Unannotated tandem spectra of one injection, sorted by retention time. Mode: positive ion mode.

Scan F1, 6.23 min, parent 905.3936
Product m/z: 905.398
height: 100

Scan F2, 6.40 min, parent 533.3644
Product m/z: 184.071; 530.851; 533.365
height: 5; 5; 100

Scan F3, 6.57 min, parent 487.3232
Product m/z: 487.324
height: 100

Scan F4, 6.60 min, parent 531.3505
Product m/z: 530.377; 531.350
height: 3; 100

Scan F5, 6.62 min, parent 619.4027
Product m/z: 619.402
height: 100

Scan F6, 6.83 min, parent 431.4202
Product m/z: 118.086; 146.118; 147.119; 254.245; 298.276; 298.306; 299.274; 299.312; 326.340; 327.345; 417.272; 431.418
height: 22; 67; 12; 7; 18; 32; 7; 10; 100; 30; 5; 34

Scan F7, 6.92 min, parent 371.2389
Product m/z: 211.205; 254.249; 255.248; 268.263; 269.267; 270.265
height: 4; 13; 3; 100; 21; 3

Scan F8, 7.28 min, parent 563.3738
Product m/z: 561.320; 563.377
height: 5; 100

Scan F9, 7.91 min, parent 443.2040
Product m/z: 142.939; 195.060; 363.250; 443.203
height: 23; 5; 9; 100

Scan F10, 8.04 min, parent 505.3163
Product m/z: 133.085; 134.093; 177.108; 188.102; 239.146; 295.309; 407.339; 408.334; 429.318; 502.298; 503.308; 503.356; 505.315
height: 9; 7; 5; 5; 7; 5; 10; 9; 100; 5; 5; 5; 88

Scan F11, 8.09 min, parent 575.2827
Product m/z: 149.025; 193.049; 239.091; 455.334; 456.351; 495.320; 575.283
height: 5; 4; 4; 9; 6; 7; 100

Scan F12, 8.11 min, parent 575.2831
Product m/z: 142.939; 177.110; 277.215; 455.333; 495.326; 575.282
height: 4; 5; 6; 11; 5; 100

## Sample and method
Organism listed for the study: Homo sapiens
Acquired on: maXis
Preparation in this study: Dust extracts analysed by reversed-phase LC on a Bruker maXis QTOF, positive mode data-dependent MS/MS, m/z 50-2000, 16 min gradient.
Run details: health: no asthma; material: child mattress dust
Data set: Mattress Dust
Keywords: asthma
Accession: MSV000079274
